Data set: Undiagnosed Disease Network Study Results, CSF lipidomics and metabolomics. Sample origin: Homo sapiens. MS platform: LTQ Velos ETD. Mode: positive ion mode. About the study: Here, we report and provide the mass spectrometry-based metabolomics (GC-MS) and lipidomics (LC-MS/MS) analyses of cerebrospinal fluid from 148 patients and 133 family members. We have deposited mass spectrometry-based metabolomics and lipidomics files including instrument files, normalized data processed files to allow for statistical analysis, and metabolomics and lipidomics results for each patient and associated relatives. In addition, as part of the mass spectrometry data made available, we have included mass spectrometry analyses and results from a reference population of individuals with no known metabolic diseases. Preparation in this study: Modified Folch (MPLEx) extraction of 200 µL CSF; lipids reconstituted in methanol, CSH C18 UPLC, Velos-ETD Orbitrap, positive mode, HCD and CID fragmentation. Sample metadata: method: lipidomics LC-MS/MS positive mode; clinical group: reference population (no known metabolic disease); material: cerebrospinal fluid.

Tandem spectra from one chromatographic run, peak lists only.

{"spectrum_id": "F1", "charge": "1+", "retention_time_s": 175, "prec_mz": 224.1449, "peak_mz": [205.131, 206.123, 207.101], "intensity": [294, 999, 343]}

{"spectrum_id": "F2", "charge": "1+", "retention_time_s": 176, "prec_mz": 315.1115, "peak_mz": [118.987, 121.065, 183.064, 187.112, 219.040, 241.098, 255.113, 255.158, 269.191, 283.013, 283.109, 297.185], "intensity": [65, 91, 54, 289, 126, 420, 788, 129, 120, 182, 999, 138]}

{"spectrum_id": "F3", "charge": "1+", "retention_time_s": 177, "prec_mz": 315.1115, "peak_mz": [133.124, 139.089, 153.107, 165.134, 169.165, 181.193, 187.114, 199.175, 201.102, 209.223, 211.068, 213.177, 217.178, 227.177, 229.098, 233.129, 237.024, 241.263, 244.229, 245.201, 251.260, 255.162, 256.298, 257.124, 268.310, 269.218, 270.333, 271.263, 272.134, 273.116, 279.150, 280.129, 283.050, 287.191, 297.188, 298.305], "intensity": [44, 23, 25, 66, 35, 24, 202, 25, 25, 67, 31, 29, 66, 62, 24, 37, 31, 51, 46, 24, 25, 324, 28, 51, 39, 223, 37, 44, 32, 46, 104, 26, 999, 81, 605, 40]}

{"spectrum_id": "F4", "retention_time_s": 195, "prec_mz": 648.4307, "peak_mz": [102.068, 113.060, 117.091, 124.081, 131.071, 133.086, 134.089, 146.094, 155.099, 161.117, 168.107, 175.097, 177.112, 178.116, 187.170, 199.126, 221.139, 265.165, 309.191, 329.117, 343.133], "intensity": [168, 20, 102, 121, 74, 999, 47, 47, 72, 20, 29, 53, 437, 27, 26, 82, 109, 28, 23, 25, 37]}

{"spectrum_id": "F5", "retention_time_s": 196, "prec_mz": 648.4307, "peak_mz": [177.120, 221.104, 263.723, 265.109, 291.284, 295.813, 307.874, 309.168, 343.300, 349.983, 503.222, 525.634, 547.242, 547.988, 561.749, 575.975, 576.592, 590.940, 595.864, 599.743, 605.553, 613.616, 628.278, 631.419, 636.783, 637.478, 640.024, 642.791], "intensity": [58, 65, 39, 41, 34, 36, 62, 43, 48, 38, 37, 44, 255, 63, 70, 43, 513, 256, 34, 98, 904, 57, 95, 727, 95, 48, 999, 74]}

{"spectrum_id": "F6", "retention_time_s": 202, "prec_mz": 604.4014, "peak_mz": [102.068, 103.039, 113.060, 117.091, 124.081, 131.071, 133.086, 134.090, 146.094, 155.099, 173.154, 175.097, 177.113, 178.116, 199.126, 201.186, 221.139, 265.166, 309.191], "intensity": [167, 47, 29, 118, 129, 77, 999, 44, 66, 85, 37, 50, 457, 21, 57, 31, 110, 32, 28]}

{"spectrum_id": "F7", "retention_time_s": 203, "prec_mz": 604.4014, "peak_mz": [133.135, 177.153, 221.161, 265.172, 291.283, 329.684, 335.317, 343.275, 349.931, 353.202, 358.036, 387.396, 416.722, 481.179, 503.176, 517.523, 532.325, 546.738, 551.650, 555.828, 561.490, 564.415, 568.775, 569.508, 584.251, 586.519, 587.409, 592.488, 593.311, 595.242, 595.971, 598.862], "intensity": [45, 62, 85, 60, 44, 60, 43, 72, 57, 44, 61, 47, 46, 43, 234, 76, 621, 130, 51, 92, 824, 48, 66, 94, 71, 79, 999, 109, 130, 223, 825, 307]}

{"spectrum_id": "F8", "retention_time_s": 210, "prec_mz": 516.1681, "peak_mz": [102.068, 103.039, 117.091, 124.081, 129.128, 131.071, 133.086, 146.094, 155.099, 161.117, 173.154, 175.097, 177.112, 199.125, 201.186, 217.180, 221.139, 265.166, 309.190, 499.348], "intensity": [154, 81, 91, 117, 22, 63, 999, 39, 66, 20, 63, 44, 422, 54, 21, 38, 94, 36, 21, 43]}

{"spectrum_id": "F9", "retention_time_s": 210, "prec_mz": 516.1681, "peak_mz": [251.766, 343.312, 415.096, 444.089, 444.827, 458.842, 463.530, 473.351, 476.352, 481.363, 499.250, 504.355, 505.072, 510.672], "intensity": [22, 22, 42, 127, 26, 45, 206, 234, 53, 31, 999, 24, 77, 542]}

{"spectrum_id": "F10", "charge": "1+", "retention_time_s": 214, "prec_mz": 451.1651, "peak_mz": [331.158, 377.103, 387.172, 395.109, 433.139, 442.076, 442.822], "intensity": [35, 25, 540, 999, 516, 476, 89]}

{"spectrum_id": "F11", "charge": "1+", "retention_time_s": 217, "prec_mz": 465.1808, "peak_mz": [331.135, 377.123, 387.208, 408.275, 409.166, 433.156, 433.789, 447.251, 456.013], "intensity": [42, 30, 638, 34, 951, 999, 28, 32, 36]}

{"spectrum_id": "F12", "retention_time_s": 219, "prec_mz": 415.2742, "peak_mz": [117.052, 119.056, 127.081, 133.102, 177.105, 194.863, 197.120, 221.049, 247.098, 251.936, 255.159, 265.261, 267.178, 277.034, 279.032, 283.124, 284.984, 295.128, 309.166, 324.978, 327.139, 336.673, 341.043, 355.136, 357.077, 359.242, 369.133, 371.310, 372.247, 379.382, 383.107, 396.378, 397.214, 398.120, 407.390, 409.241], "intensity": [859, 631, 54, 167, 82, 25, 27, 77, 31, 35, 32, 51, 24, 36, 34, 27, 26, 133, 45, 26, 82, 28, 35, 71, 999, 37, 28, 96, 27, 42, 35, 86, 400, 157, 26, 149]}
